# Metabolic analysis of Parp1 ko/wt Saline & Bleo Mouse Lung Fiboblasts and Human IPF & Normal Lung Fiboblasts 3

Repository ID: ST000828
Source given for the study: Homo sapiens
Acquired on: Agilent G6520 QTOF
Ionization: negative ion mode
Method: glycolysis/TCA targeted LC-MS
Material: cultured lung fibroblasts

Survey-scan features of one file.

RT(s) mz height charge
1815 223.017 7.6e2 -
1815 994.028 6.4e2 -
1817 258.922 1.4e3 -
1817 417.066 6.3e2 -
1817 269.240 6.0e2 -
1818 325.185 5.7e2 -
1819 305.019 8.5e2 -
1819 435.081 8.3e2 -
1819 603.957 7.3e2 -
1819 715.973 7.3e2 -
1819 347.009 5.7e2 -
1820 142.020 6.2e2 -
1821 112.984 6.8e2 -
1821 249.973 6.5e2 -
1821 257.234 6.2e2 -
1822 152.934 6.6e2 -
1823 209.070 1.1e3 -
1823 177.041 7.2e2 -
1825 227.199 1.1e3 -
1825 387.014 6.1e2 -
1825 423.086 5.8e2 -
1826 211.061 5.8e2 -
1827 330.917 9.9e2 -
1827 150.934 7.9e2 -
1827 316.060 6.3e2 -
1828 263.054 1.1e3 -
1829 357.931 5.8e2 -
1829 380.989 5.8e2 -
1831 116.071 6.8e2 -
1833 258.920 1.4e3 -
1833 151.053 9.1e2 -
1833 209.065 7.5e2 -
1833 709.940 7.2e2 -
1833 262.060 6.3e2 -
1833 1177.233 5.6e2 -
1834 935.965 9.6e2 -
1834 305.245 7.4e2 -
1834 183.004 7.2e2 -
1834 1080.008 6.0e2 -
1835 288.907 7.3e2 -
1836 181.009 5.7e2 -
1837 796.027 7.1e2 -
1837 242.176 6.0e2 -
1837 151.050 5.9e2 -
1838 263.053 1.4e3 -
1838 174.954 8.9e2 -
1838 340.994 5.9e2 -
1838 312.911 5.6e2 -
1839 174.991 6.8e2 -
1839 116.928 6.0e2 -
1840 423.091 6.8e2 -
1841 177.036 7.2e2 -
1841 726.507 5.6e2 -
1843 209.067 9.0e2 -
1844 211.065 6.9e2 -
1845 274.051 1.2e3 -
1845 299.002 1.1e3 -
1845 271.085 9.0e2 -
1845 225.078 6.4e2 -
1845 347.011 6.1e2 -
1846 693.971 9.2e2 -
1846 387.018 7.8e2 -
1846 288.911 6.5e2 -
1847 325.018 8.5e2 -
1848 227.201 1.5e3 -
1848 223.020 9.0e2 -
1848 152.932 7.4e2 -
1849 121.033 1.1e3 -
1849 269.243 6.8e2 -
1849 181.004 5.8e2 -
1850 1034.990 9.0e2 -
1850 339.021 5.6e2 -
1851 312.905 7.9e2 -
1851 417.073 7.7e2 -
1851 725.506 7.0e2 -
1852 884.006 7.3e2 -
1852 1080.011 5.9e2 -
1853 242.174 5.6e2 -
1854 269.248 8.1e2 -
1854 113.021 5.7e2 -
1855 235.183 9.6e2 -
1857 176.988 8.0e2 -
1857 608.104 5.6e2 -
1858 293.177 1.0e3 -
1858 225.075 5.6e2 -
1859 249.972 6.1e2 -
1861 435.089 8.4e2 -
1862 978.976 9.8e2 -
1862 271.158 5.9e2 -
1862 197.807 5.9e2 -
1863 968.999 8.2e2 -
1863 286.103 6.4e2 -
1864 151.053 8.3e2 -
1864 174.990 7.6e2 -
1865 177.039 7.9e2 -
1865 199.171 6.5e2 -
1866 269.243 7.9e2 -
1867 312.910 6.4e2 -
1870 121.031 1.0e3 -
1870 129.091 9.3e2 -
1870 150.935 8.4e2 -
1871 1007.995 9.2e2 -
1872 339.037 6.1e2 -
1873 263.053 1.2e3 -
1873 423.088 5.7e2 -
1874 316.062 6.3e2 -
1874 481.962 5.7e2 -
1875 299.001 7.7e2 -
1876 725.515 5.9e2 -
1877 187.097 7.7e2 -
1878 151.050 8.2e2 -
1878 982.309 6.9e2 -
1878 332.914 6.3e2 -
1879 176.985 1.0e3 -
1879 274.051 1.0e3 -
1879 380.982 6.3e2 -
1879 984.996 5.6e2 -
1880 136.936 7.5e2 -
1881 174.990 7.9e2 -
1881 211.064 7.0e2 -
1881 994.029 6.9e2 -
1881 250.038 6.8e2 -
1882 312.908 8.2e2 -
1882 236.177 6.3e2 -
1884 435.081 9.0e2 -
1884 150.933 7.2e2 -
1885 1008.003 8.7e2 -
1885 271.084 7.6e2 -
1887 982.290 8.1e2 -
1888 248.042 1.5e3 -
1888 269.246 7.1e2 -
1890 999.016 8.7e2 -
1891 303.229 5.7e2 -
1892 293.178 8.8e2 -
1892 715.970 7.4e2 -
1892 725.511 7.1e2 -
1892 347.011 6.7e2 -
1893 357.929 7.4e2 -
1897 121.032 1.2e3 -
1897 250.040 7.6e2 -
1897 211.063 5.7e2 -
1898 199.169 6.9e2 -
1899 311.165 1.1e3 -
1899 299.002 8.6e2 -
1899 209.068 7.4e2 -
1899 173.957 6.3e2 -
1899 322.964 5.9e2 -
1900 755.982 1.6e3 -
1900 1008.001 9.9e2 -
1900 174.988 9.0e2 -
1900 387.019 7.6e2 -
1900 195.032 6.4e2 -
1901 115.075 1.3e3 -
1901 293.177 8.2e2 -
1902 417.071 8.2e2 -
1903 116.073 7.1e2 -
1903 298.998 6.6e2 -
1904 305.020 9.6e2 -
1905 724.481 5.7e2 -
1908 279.230 6.4e2 -
1909 271.085 6.7e2 -
1909 262.060 6.0e2 -
1909 449.098 5.9e2 -
1910 281.248 1.6e3 -
1910 345.087 9.5e2 -
1910 209.932 7.9e2 -
1911 303.233 7.6e2 -
1911 380.989 5.8e2 -
1911 271.154 5.7e2 -
1912 311.168 1.4e3 -
1913 223.021 6.9e2 -
1914 92.927 7.5e2 -
1914 262.064 7.2e2 -
1914 136.935 7.1e2 -
1914 692.969 5.9e2 -
1915 253.216 1.1e3 -
1915 177.041 9.2e2 -
1915 211.064 6.7e2 -
1917 265.147 6.9e2 -
1917 116.928 6.6e2 -
1918 263.052 1.3e3 -
1918 325.016 7.3e2 -
1918 316.058 6.0e2 -
1919 978.967 7.1e2 -
1920 151.053 8.4e2 -
1920 305.247 6.4e2 -
1920 209.070 6.4e2 -
1921 121.033 1.2e3 -
1921 171.101 8.8e2 -
1921 135.892 5.6e2 -
1922 269.247 9.7e2 -
1922 935.970 7.2e2 -
1922 174.955 6.4e2 -
1922 1080.008 5.6e2 -
1923 435.083 8.3e2 -
1923 387.021 6.5e2 -
1925 269.242 5.7e2 -
1927 339.026 6.1e2 -
1928 380.985 7.2e2 -
1929 274.051 1.2e3 -
1931 209.067 7.2e2 -
1931 151.054 7.0e2 -
1931 262.060 6.4e2 -
1931 265.148 6.3e2 -
1932 176.988 8.3e2 -
1932 288.911 5.9e2 -
1932 286.102 5.9e2 -
1933 250.040 5.8e2 -
1934 325.020 6.8e2 -
1934 298.998 6.0e2 -
1935 174.953 7.3e2 -
1935 339.030 6.4e2 -
1935 316.063 5.9e2 -
1935 225.078 5.6e2 -
1936 293.175 7.9e2 -
1937 121.030 1.2e3 -
1937 177.038 7.3e2 -
1937 999.005 6.9e2 -
1939 423.088 6.6e2 -
1941 299.000 8.7e2 -
1941 250.039 7.9e2 -
1942 208.072 1.4e3 -
1943 183.005 6.9e2 -
1943 152.934 6.8e2 -
1944 143.107 1.4e3 -
1945 232.924 1.6e3 -
1945 194.905 1.5e3 -
1945 271.086 8.3e2 -
1945 136.935 8.0e2 -
1945 262.063 7.0e2 -
1945 195.036 5.8e2 -
1946 263.055 1.2e3 -
1946 249.972 6.0e2 -
1946 288.907 5.8e2 -
1947 325.015 6.3e2 -
1948 199.170 8.7e2 -
1948 469.944 5.8e2 -
1949 121.033 1.1e3 -
1949 796.021 1.0e3 -
1949 1007.998 1.0e3 -
1949 347.007 6.4e2 -
1950 725.519 6.5e2 -
1950 312.905 6.4e2 -
1950 142.021 5.6e2 -
1950 265.147 5.6e2 -
1951 293.180 8.4e2 -
1951 135.893 6.3e2 -
1951 174.953 6.3e2 -
1952 305.018 9.4e2 -
1952 345.088 7.8e2 -
1952 211.064 6.6e2 -
1954 130.087 8.4e2 -
1955 884.005 6.8e2 -
1955 994.026 6.2e2 -
1956 978.976 9.1e2 -
1956 195.033 5.9e2 -
1957 181.004 7.8e2 -
1957 199.167 7.0e2 -
1957 347.012 6.2e2 -
1957 269.250 6.1e2 -
1958 858.972 5.8e2 -
1958 257.239 5.7e2 -
1958 1006.976 5.6e2 -
1959 253.217 1.1e3 -
1959 223.020 8.2e2 -
1959 709.939 6.1e2 -
1960 271.081 7.8e2 -
1961 271.156 6.4e2 -
1962 968.994 7.8e2 -
1962 339.032 6.2e2 -
1964 150.934 8.3e2 -
1964 151.049 7.1e2 -
1964 994.035 6.5e2 -
1964 174.953 6.0e2 -
1965 339.029 7.5e2 -
1965 209.068 7.3e2 -
1965 136.933 6.3e2 -
1966 316.057 5.7e2 -
1966 725.522 5.6e2 -
1967 250.039 8.2e2 -
1967 347.012 6.0e2 -
1967 116.072 5.8e2 -
1967 116.928 5.8e2 -
1968 316.062 5.9e2 -
1969 174.990 8.6e2 -
1969 135.894 6.9e2 -
1970 856.979 1.6e3 -
1970 235.180 1.3e3 -
1970 840.006 1.2e3 -
1970 1046.005 1.1e3 -
1970 357.929 1.1e3 -
1970 481.964 1.0e3 -
1970 593.974 9.8e2 -
1970 303.233 8.4e2 -
1970 469.944 7.4e2 -
1970 242.175 6.7e2 -
1970 989.018 6.3e2 -
1970 924.039 6.2e2 -
1970 1080.017 6.2e2 -
1970 1010.018 5.9e2 -
1970 866.001 5.8e2 -
1972 241.217 1.5e3 -
1972 177.039 7.5e2 -
1972 978.985 6.9e2 -
1972 867.001 5.7e2 -
1973 417.072 8.0e2 -
1975 173.956 6.1e2 -
1976 211.062 7.0e2 -
1977 136.891 1.3e3 -
1977 136.934 7.2e2 -
1977 271.156 7.1e2 -
1977 225.078 6.5e2 -
1978 151.055 1.2e3 -
1978 305.019 1.2e3 -
1978 293.177 7.9e2 -
1979 183.006 6.7e2 -
1980 227.204 1.1e3 -
1980 174.990 9.7e2 -
1981 435.077 8.3e2 -
1981 269.245 8.2e2 -
1982 994.028 6.6e2 -
1984 330.915 6.9e2 -
1984 209.936 6.0e2 -
1985 176.989 1.1e3 -
1985 262.060 7.7e2 -
1986 271.085 7.2e2 -
1987 347.009 7.9e2 -
1987 325.019 7.4e2 -
1987 828.987 5.8e2 -
1988 935.959 8.1e2 -
1988 999.015 6.8e2 -
1988 265.148 6.4e2 -
1988 785.985 5.9e2 -
1989 757.979 6.8e2 -
1990 235.178 8.4e2 -
1992 151.051 8.1e2 -
1992 288.910 5.9e2 -
1993 152.937 6.7e2 -
1993 316.062 6.3e2 -
1994 241.216 1.5e3 -
1996 121.033 1.0e3 -
1996 1031.006 7.7e2 -
1997 152.931 9.3e2 -
1997 223.021 9.2e2 -
1997 312.907 8.1e2 -
1997 130.088 6.3e2 -
1999 129.092 8.4e2 -
1999 250.038 5.9e2 -
2000 235.180 9.4e2 -
2000 715.974 9.3e2 -
2002 248.041 1.2e3 -
2002 135.894 6.7e2 -
2002 174.954 6.5e2 -
2003 258.923 1.3e3 -
2003 276.050 6.5e2 -
2003 187.096 5.7e2 -
2004 253.216 1.2e3 -
2004 249.976 6.2e2 -
2004 173.956 5.8e2 -
2006 235.181 9.4e2 -
2007 151.053 6.6e2 -
2008 262.065 6.1e2 -
2009 423.088 7.3e2 -
2009 209.937 5.9e2 -
2010 345.089 7.6e2 -
2010 312.906 6.9e2 -
2011 263.051 1.2e3 -
2012 311.169 1.2e3 -
2012 968.999 7.0e2 -
2012 271.156 6.3e2 -
2014 357.930 8.0e2 -
2014 725.506 7.6e2 -
2014 250.038 7.5e2 -
2014 897.010 7.4e2 -
2014 345.083 7.4e2 -
2015 225.084 6.2e2 -
2015 332.915 5.9e2 -
2015 112.985 5.7e2 -
2016 143.107 1.4e3 -
2016 263.055 1.2e3 -
2016 234.003 6.0e2 -
2017 984.994 6.3e2 -
2018 469.943 6.8e2 -
2018 999.009 6.5e2 -
2018 345.009 6.2e2 -
2021 299.003 9.1e2 -
2023 435.082 9.5e2 -
2025 92.927 8.1e2 -
2025 171.100 8.1e2 -
2026 199.169 7.7e2 -
2026 725.521 6.3e2 -
2027 423.095 5.9e2 -
2027 303.231 5.7e2 -
2028 258.921 1.2e3 -
2028 286.102 6.2e2 -
2028 158.082 5.6e2 -
2029 227.202 1.3e3 -
2030 241.215 1.5e3 -
2032 136.890 1.5e3 -
2032 242.175 6.3e2 -
